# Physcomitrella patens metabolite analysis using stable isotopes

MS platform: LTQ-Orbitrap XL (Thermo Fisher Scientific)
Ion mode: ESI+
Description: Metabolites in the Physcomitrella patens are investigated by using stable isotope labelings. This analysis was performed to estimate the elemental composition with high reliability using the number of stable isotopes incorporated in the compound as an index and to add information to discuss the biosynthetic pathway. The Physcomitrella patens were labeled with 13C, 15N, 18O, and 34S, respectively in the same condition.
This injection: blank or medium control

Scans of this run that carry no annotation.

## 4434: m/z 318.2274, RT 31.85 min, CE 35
97.1254 55
111.1338 71
123.1288 84
137.1621 99
159.0551 134
195.2364 59
214.8768 155
237.0374 173
255.1107 444
272.8242 999
277.0297 218
287.1719 71
299.9937 176
301.0146 307

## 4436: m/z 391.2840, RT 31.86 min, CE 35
149.0978 999
167.0024 202
259.9536 58
279.0102 369
297.0428 71
298.1163 130
299.1196 129
309.1552 67
327.0929 122
329.0256 55
345.0332 127
347.1255 53
372.0069 89
373.0069 95

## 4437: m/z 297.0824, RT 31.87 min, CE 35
279.2757 107
281.0678 999

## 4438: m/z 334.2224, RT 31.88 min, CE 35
219.2271 999
271.1315 46
288.9527 44
316.1269 56

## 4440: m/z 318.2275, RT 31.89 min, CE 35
96.9895 97
123.0792 115
141.1462 128
158.8545 151
179.1804 141
195.1057 95
214.9249 103
236.9651 58
254.9945 731
272.2592 167
273.0279 999
276.7097 65
300.0562 305
300.9500 478

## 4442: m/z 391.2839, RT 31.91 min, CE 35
149.0243 999
167.0150 264
260.0300 80
278.9904 347
296.9240 84
298.0511 152
299.0846 90
309.1150 43
326.9561 185
344.9387 173
349.7850 45
355.2159 52
371.9814 54
372.8618 163

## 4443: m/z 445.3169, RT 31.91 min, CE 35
167.0977 62
227.1472 999
303.1253 65
429.0998 115

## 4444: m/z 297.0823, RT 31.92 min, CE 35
279.1610 93
281.1591 999

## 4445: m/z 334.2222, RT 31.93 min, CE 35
113.0317 69
116.1564 156
219.2339 999
271.2159 51
289.0584 75
316.1168 68
317.0143 43

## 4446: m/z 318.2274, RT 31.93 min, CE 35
112.9591 54
136.9509 172
159.0120 129
177.2052 66
215.1076 244
237.0738 82
239.0180 154
255.0797 657
271.1270 82
272.3125 227
272.9229 999
277.0789 140
300.1628 247
301.0326 232

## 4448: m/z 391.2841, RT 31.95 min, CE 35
149.0144 999
150.0921 62
167.0294 248
260.2403 98
260.8423 89
278.9154 373
297.1622 93
298.0377 121
299.0590 129
327.0673 154
329.2633 59
344.9420 72
372.1853 114
373.2510 81

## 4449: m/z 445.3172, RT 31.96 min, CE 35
167.1996 85
227.2154 999
382.1067 35
427.0486 70
428.9857 227

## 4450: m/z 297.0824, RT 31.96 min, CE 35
279.2042 113
281.0839 999

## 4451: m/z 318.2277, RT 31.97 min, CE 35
97.0648 72
123.1528 75
159.1411 147
169.1131 44
214.2297 46
215.0903 97
236.9308 44
238.9085 46
255.1122 416
272.8112 999
276.9829 68
300.0853 228
301.0035 143
312.2913 44

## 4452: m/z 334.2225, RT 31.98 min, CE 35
97.0536 46
100.8985 55
113.1031 216
116.0570 123
123.0392 81
137.0162 64
180.9307 52
219.2518 999
270.2185 51
271.0654 269
288.8414 324
292.9408 57
316.0378 220
320.1844 46

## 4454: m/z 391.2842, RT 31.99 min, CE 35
149.0660 999
167.0677 236
259.8206 107
279.1634 389
297.0046 71
298.0338 125
299.0530 150
309.2237 66
327.0301 232
328.3051 53
344.9836 147
355.0345 50
372.1241 106
373.0310 189

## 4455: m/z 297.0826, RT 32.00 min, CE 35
279.2758 107
281.0365 999

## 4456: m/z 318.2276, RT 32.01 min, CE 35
96.9987 79
123.1460 78
135.0701 34
137.0609 173
154.9823 47
195.1237 34
215.0018 134
237.0027 81
255.2113 624
272.9027 999
276.9476 155
294.9093 35
300.0129 134
300.9272 109

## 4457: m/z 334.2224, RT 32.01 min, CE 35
101.1410 137
111.1426 211
113.1127 330
116.0637 334
131.0810 109
171.1778 130
226.9315 106
252.8650 135
271.0163 492
289.1046 999
292.9290 123
303.2385 130
316.2927 790
317.2513 134

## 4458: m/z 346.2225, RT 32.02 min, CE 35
125.1689 57
183.0577 116
228.7652 68
242.9788 58
265.2662 89
283.1409 802
296.8585 64
301.0730 544
303.0926 73
305.0223 106
310.1558 211
328.1884 999
329.2572 139
342.2570 67

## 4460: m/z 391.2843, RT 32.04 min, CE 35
149.1306 999
166.9823 265
279.0445 303
296.9306 53
298.0123 155
298.9730 147
309.2610 54
326.9523 211
345.1223 103
346.2122 58
347.0599 78
371.9517 73
373.0820 94
374.1514 95

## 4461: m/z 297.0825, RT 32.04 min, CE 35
279.1975 100
281.0631 999

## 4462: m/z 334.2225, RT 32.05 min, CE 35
101.1245 233
111.1090 161
113.0957 511
116.1353 167
123.1571 155
214.7867 232
219.2345 999
270.8922 521
288.3134 514
288.9416 715
293.1203 191
316.2318 859
317.2845 194
325.2875 246

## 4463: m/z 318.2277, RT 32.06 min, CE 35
99.0359 73
122.9959 93
137.1360 235
159.0615 140
182.9619 77
214.8605 331
221.1135 102
237.0624 76
239.1757 180
255.1516 739
273.1283 999
276.8631 260
300.1655 528
301.1020 365

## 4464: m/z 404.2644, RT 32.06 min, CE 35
137.1429 38
155.1885 40
168.9609 62
263.2523 46
313.1188 40
323.2364 138
324.9434 92
340.9645 999
355.3233 55
358.3785 135
359.1259 180
368.9328 57
386.0400 153
387.0518 43

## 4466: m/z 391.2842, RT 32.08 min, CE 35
149.0524 999
150.0819 59
166.9210 230
260.0503 63
278.9398 402
297.0745 107
297.9266 136
299.0137 120
309.2362 85
326.9573 148
345.0439 128
372.0164 123
373.0749 97
374.2082 54

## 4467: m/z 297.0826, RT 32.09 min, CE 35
279.1645 112
281.0888 999

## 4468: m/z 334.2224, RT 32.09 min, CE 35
100.9357 191
111.1439 264
113.0939 654
156.9724 186
171.1471 260
215.0805 310
253.1373 163
270.7528 999
289.2743 719
292.8897 529
298.7078 225
316.1912 723
317.3434 439
320.3698 153

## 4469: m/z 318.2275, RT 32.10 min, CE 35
139.0042 63
159.1816 93
214.8423 201
236.7918 122
239.1989 54
255.1431 570
259.9099 59
272.3324 196
272.9608 999
275.2421 72
276.8503 81
297.9193 98
300.2457 137
301.0313 227

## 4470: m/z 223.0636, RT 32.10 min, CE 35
183.9875 84
207.0895 87
209.0907 999
211.0475 71

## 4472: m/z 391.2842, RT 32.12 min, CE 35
149.0654 999
166.9315 256
259.7067 58
278.9799 312
296.9723 53
297.9571 136
299.0543 142
309.0783 72
326.9795 243
328.0361 47
345.3049 58
349.2124 51
372.1559 126
373.2106 130

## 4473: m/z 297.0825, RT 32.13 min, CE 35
279.1716 121
281.1296 999

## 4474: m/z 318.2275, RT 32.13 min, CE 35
97.0855 65
137.1693 142
159.0660 93
169.2038 61
215.0042 300
237.1078 123
239.0102 66
254.1749 111
255.0264 751
273.0391 999
274.2534 81
277.0845 224
299.9774 259
300.9510 194

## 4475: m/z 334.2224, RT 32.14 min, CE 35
97.0840 296
111.1283 393
113.0938 647
212.1919 132
253.2676 205
255.1318 184
270.2468 622
271.1295 888
288.2390 615
289.0945 999
292.1445 165
293.0765 143
316.0972 843
317.2661 270

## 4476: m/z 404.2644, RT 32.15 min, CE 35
137.0214 74
156.9622 49
169.0485 74
195.2049 51
300.7445 60
307.3058 53
323.1096 158
325.0978 168
341.2033 999
358.9729 398
363.1390 52
385.8437 137
386.4614 181
387.3116 65

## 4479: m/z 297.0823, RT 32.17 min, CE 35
279.3097 77
281.0711 999

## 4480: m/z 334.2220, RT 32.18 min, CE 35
111.1301 234
113.0829 370
123.1158 259
137.1329 112
151.1570 117
169.1299 146
214.9979 161
219.1910 219
270.8871 999
289.1968 639
292.8802 320
298.3154 113
316.0552 196
317.1160 173

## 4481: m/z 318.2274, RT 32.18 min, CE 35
97.0670 91
101.1267 52
123.1456 74
156.9919 49
159.0177 135
214.9557 209
237.1331 74
239.1095 94
255.0481 736
272.8298 999
273.8513 70
276.9514 62
300.1003 214
301.0086 216

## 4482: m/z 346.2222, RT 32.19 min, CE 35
113.0865 180
180.8671 104
223.2282 161
243.0831 122
247.2875 327
265.2201 509
283.0027 865
287.2063 104
301.2159 503
304.9395 167
310.3572 205
328.2430 999
329.1468 150
337.1492 257

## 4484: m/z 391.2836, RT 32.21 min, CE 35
123.1193 66
149.0333 999
150.1179 68
166.9904 263
260.2194 165
278.3328 54
279.0172 325
296.8460 78
298.0620 151
299.0392 71
326.9330 160
345.0211 86
372.1256 78
373.1202 122

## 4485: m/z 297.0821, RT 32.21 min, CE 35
279.2512 103
281.0692 999

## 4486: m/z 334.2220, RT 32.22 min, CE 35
113.1358 399
123.0674 163
153.1058 166
157.1268 156
171.0330 255
219.2374 322
230.8568 182
270.9680 999
278.0906 202
288.8196 849
293.2144 312
298.1668 169
316.1985 728
317.2458 194

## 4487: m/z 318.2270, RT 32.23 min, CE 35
122.8811 142
179.1219 89
214.9201 163
237.1114 114
255.0423 850
272.3371 404
273.0266 999
276.9066 265
282.7699 213
297.1115 98
299.8779 225
300.9929 278
305.8023 88
308.8608 60

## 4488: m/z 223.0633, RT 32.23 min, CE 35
183.1985 30
184.0640 83
207.1369 56
209.0913 999
211.1124 88

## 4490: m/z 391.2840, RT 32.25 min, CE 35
149.1552 999
150.0673 57
166.9430 262
260.0301 72
278.9017 318
297.1047 67
297.9879 133
298.9202 140
309.1367 51
327.0637 126
345.0349 100
354.8412 45
372.1580 122
373.1626 82

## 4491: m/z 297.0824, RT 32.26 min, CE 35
279.2239 76
281.0446 999

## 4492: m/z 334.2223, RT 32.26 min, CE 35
101.0920 240
113.0565 698
123.1664 235
153.1540 269
252.9086 247
271.1015 999
278.1749 293
288.0559 291
289.0391 714
293.1373 259
313.1664 224
315.9322 606
316.9689 401
324.7945 269

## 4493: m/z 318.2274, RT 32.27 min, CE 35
99.1346 53
108.9887 80
137.0567 230
159.0733 145
214.8028 174
221.2492 65
237.1976 147
239.0788 51
254.9359 701
273.0412 999
277.1103 236
300.0684 320
300.9814 240
303.7329 74

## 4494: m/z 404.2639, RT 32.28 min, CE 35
137.1495 51
169.0873 59
183.1634 51
185.0526 54
267.1949 52
300.9767 85
323.0963 171
325.1840 110
341.2031 999
358.8902 389
362.8720 77
381.3976 60
386.1646 171
387.1496 136

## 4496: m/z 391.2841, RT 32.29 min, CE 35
149.0064 999
150.1418 46
167.0285 253
260.0059 107
260.7696 105
278.9330 402
297.0018 116
297.9745 172
298.9697 138
309.2402 66
326.9787 166
344.9785 89
372.1957 89
373.1214 128

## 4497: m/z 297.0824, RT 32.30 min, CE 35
279.3106 105
281.0659 999

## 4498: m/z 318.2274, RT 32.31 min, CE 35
137.1327 140
143.0874 41
157.1492 81
159.0911 74
183.1259 60
214.8998 151
237.0823 131
254.9557 528
272.8755 999
276.8065 80
282.0729 59
282.9619 52
300.0926 179
300.9998 225

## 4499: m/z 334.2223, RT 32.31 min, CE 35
101.0352 178
113.1138 252
115.0933 182
123.0597 435
219.2487 142
227.2536 149
253.1019 291
270.7593 677
276.2633 217
288.2267 396
288.9867 999
292.9753 280
316.1906 640
317.2516 185

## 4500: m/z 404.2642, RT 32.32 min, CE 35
157.1842 69
195.0034 66
199.0774 71
211.0582 66
244.8983 97
301.0461 144
323.2115 206
325.1087 231
340.2401 205
341.2519 999
344.4197 102
358.9379 638
386.0919 159
387.1019 124

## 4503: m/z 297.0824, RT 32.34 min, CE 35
279.2690 82
281.0513 999

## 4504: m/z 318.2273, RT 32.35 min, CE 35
141.0876 72
155.0642 85
158.9557 77
214.9868 247
237.1655 78
239.1017 100
254.9637 765
260.1035 89
272.8399 999
274.2808 84
276.9556 213
282.1619 79
300.3235 261
301.1083 216

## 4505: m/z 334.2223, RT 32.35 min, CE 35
109.0712 125
110.9625 195
171.0567 133
187.0972 173
193.2384 137
253.0601 279
271.2206 489
288.3310 461
288.9656 999
292.7238 270
293.9663 143
311.2280 182
316.2977 324
317.2804 278

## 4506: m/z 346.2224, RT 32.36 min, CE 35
139.0702 142
157.0639 111
165.1970 120
170.9633 134
241.0527 116
265.3311 146
282.9714 900
296.9001 90
300.1390 399
301.1021 999
310.0732 266
310.9213 183
328.2298 735
329.1417 159

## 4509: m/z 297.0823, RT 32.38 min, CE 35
279.2502 87
281.1212 999

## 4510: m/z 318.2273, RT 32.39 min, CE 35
95.0618 72
141.1382 55
155.0734 52
214.8997 235
219.1244 50
237.1998 130
239.1002 88
255.1239 634
256.2337 65
272.8973 999
276.9871 174
283.2039 59
300.2524 406
301.0873 327

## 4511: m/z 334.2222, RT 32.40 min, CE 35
111.1499 117
113.1068 130
123.1381 109
230.8328 79
252.9838 91
259.8893 85
270.8898 553
275.0483 82
287.9637 230
289.0320 999
292.9323 207
296.0440 85
316.2092 477
319.3252 152

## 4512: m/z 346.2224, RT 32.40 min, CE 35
127.0449 183
136.9810 139
155.1367 215
183.2099 284
250.0521 193
267.0730 122
283.3478 701
293.3298 174
301.1228 846
303.8707 179
304.8970 126
311.2703 129
328.2776 999
329.2102 579

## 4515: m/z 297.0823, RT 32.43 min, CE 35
279.1300 82
281.0308 999

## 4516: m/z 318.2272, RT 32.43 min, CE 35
97.0985 78
123.1644 92
137.0828 199
214.9950 238
236.8846 342
239.0379 186
254.8474 583
272.3384 198
273.0983 999
274.1805 78
276.9926 135
289.1227 93
300.0867 220
300.8214 830

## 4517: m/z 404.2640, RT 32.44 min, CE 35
123.1439 72
137.0835 77
156.9215 90
169.1103 165
183.1018 70
255.0020 66
305.1178 91
307.0868 104
323.3656 110
324.9763 254
341.1932 999
359.0417 468
369.1999 77
385.9322 278

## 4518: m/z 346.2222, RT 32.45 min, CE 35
153.0030 108
169.0721 171
171.1384 121
207.2397 101
240.9710 80
266.9203 91
269.2776 146
283.0825 717
286.9542 82
301.1024 999
302.3315 98
310.2252 271
328.1907 657
329.2297 317

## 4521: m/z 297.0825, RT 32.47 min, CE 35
279.2349 103
281.0624 999

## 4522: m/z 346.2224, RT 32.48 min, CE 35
139.0407 112
169.1967 170
173.0763 220
183.0645 110
241.1275 140
246.8695 183
265.2571 161
283.0280 983
301.1911 999
305.0481 131
310.2485 139
327.2284 111
328.2026 714
329.1143 275

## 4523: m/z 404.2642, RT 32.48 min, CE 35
155.0063 37
157.1689 68
194.9915 90
301.2353 46
306.9881 55
323.2254 144
325.0292 245
340.9620 999
358.2801 36
359.0609 390
362.7998 83
368.9096 40
386.0050 98
387.1248 67

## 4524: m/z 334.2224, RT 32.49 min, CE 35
101.1286 148
113.0518 456
139.1714 138
183.0323 230
253.0188 155
270.2958 362
271.1166 676
287.9236 154
288.9705 999
292.9016 193
313.0213 172
316.0433 501
316.7658 212
319.0948 185

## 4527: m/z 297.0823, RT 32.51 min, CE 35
279.0862 116
281.0526 999

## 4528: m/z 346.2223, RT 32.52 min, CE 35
169.1146 134
193.2355 96
225.1173 119
226.2152 88
249.1148 103
267.2809 205
283.0513 698
299.3741 222
301.1179 592
305.2128 93
311.0368 177
315.1509 122
328.1759 999
329.2006 187

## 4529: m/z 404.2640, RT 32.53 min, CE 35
123.1012 53
137.1373 57
156.9969 50
169.1767 62
194.9750 77
227.0205 72
307.0213 92
323.0944 134
325.1938 188
341.0624 999
358.8721 389
362.9578 68
386.0350 175
386.8953 79

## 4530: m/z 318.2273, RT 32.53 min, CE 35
97.0633 57
137.0533 112
138.9910 48
141.0731 95
159.1226 124
215.1017 92
239.0905 130
255.1778 346
272.9067 999
276.9073 98
282.0588 45
283.1384 56
300.1318 335
300.9670 405

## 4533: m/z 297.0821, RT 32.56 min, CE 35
279.2561 98
281.1057 999

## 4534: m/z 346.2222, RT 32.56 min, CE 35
156.8694 131
182.9725 161
195.1782 110
200.9201 79
241.8363 97
250.2034 79
265.2318 156
267.1288 127
283.0663 601
285.2709 84
300.1235 251
301.0226 999
326.3385 307
328.3159 883

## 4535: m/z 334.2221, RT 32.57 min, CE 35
113.0520 438
123.0930 120
171.0896 191
213.1647 123
219.2675 125
240.1749 115
253.0003 106
271.0448 819
274.3417 114
287.9088 124
288.9567 999
292.8631 402
316.1116 559
319.0455 171

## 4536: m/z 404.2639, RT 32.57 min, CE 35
123.1178 56
137.0464 53
157.0375 52
169.0847 113
177.2293 47
183.1734 42
307.1270 141
323.0792 76
325.1298 187
341.0554 999
358.8868 564
362.7867 65
386.2750 191
387.0251 156

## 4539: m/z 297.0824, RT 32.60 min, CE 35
279.1418 85
281.0557 999

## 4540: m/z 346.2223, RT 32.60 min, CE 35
109.0167 148
121.1493 192
156.9671 124
168.9941 107
183.0977 168
201.1788 172
266.9921 177
283.0586 719
301.1540 999
305.0325 406
311.0655 124
326.1675 110
328.1316 726
329.0157 365

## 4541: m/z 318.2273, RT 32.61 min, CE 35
123.0380 98
137.0266 74
140.9871 84
159.1875 123
179.1915 56
214.9901 105
237.2017 79
239.0825 325
255.0066 507
272.3091 410
272.9919 999
277.1581 125
300.3043 326
301.1243 290

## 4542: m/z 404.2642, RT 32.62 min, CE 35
156.8464 70
169.1385 85
195.1408 82
223.2516 61
241.0673 70
300.7311 71
323.3809 59
324.9662 177
340.3558 154
341.1589 999
359.0341 432
362.8268 61
385.9278 108
386.6858 100

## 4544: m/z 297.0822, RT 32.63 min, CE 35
279.2379 87
281.0858 999
282.0939 131

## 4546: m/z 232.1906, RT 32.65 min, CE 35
81.0346 95
83.0489 130
93.1019 88
107.1200 84
109.0243 92
111.0700 72
121.1526 150
137.0599 72
147.0450 83
149.1784 999
161.0610 79
174.1006 484
176.1221 72
220.1697 64

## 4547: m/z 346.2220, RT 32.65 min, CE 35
154.9714 109
169.2152 167
225.1107 99
241.0019 119
265.1469 95
281.0730 71
283.0701 999
299.8860 107
300.9403 992
305.0178 155
310.9056 209
328.2415 668
337.0620 79
338.1755 95

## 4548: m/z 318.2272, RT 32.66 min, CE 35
137.1471 115
141.1102 61
179.2233 106
214.9757 220
237.0677 64
239.0144 437
254.2976 230
255.0582 396
272.2959 193
272.9554 999
273.8701 72
276.7993 167
300.0713 183
300.9667 505

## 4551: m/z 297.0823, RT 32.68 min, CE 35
279.1291 90
281.0882 999

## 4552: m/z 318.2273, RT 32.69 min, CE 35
113.1313 45
137.0894 72
215.0583 186
237.2764 72
238.9762 254
254.8582 374
272.3174 321
272.9555 999
276.0877 64
276.9424 84
283.1281 95
287.0498 46
297.2508 63
300.7845 345

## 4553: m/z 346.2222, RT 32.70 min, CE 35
123.0301 78
169.0066 172
183.0722 265
264.9489 155
282.9583 999
300.3553 379
301.1492 688
301.9714 86
310.0111 186
310.6667 188
326.1627 144
328.2515 660
329.2229 258
332.3354 153

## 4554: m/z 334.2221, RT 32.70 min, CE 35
99.0197 101
111.0888 95
113.0596 308
136.9409 97
203.9486 87
265.3309 90
270.9284 638
288.1101 242
288.8704 999
292.9838 235
298.9379 132
302.8846 97
316.0309 554
317.2007 270

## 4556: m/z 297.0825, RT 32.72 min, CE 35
279.3007 78
281.1139 999
282.1392 125
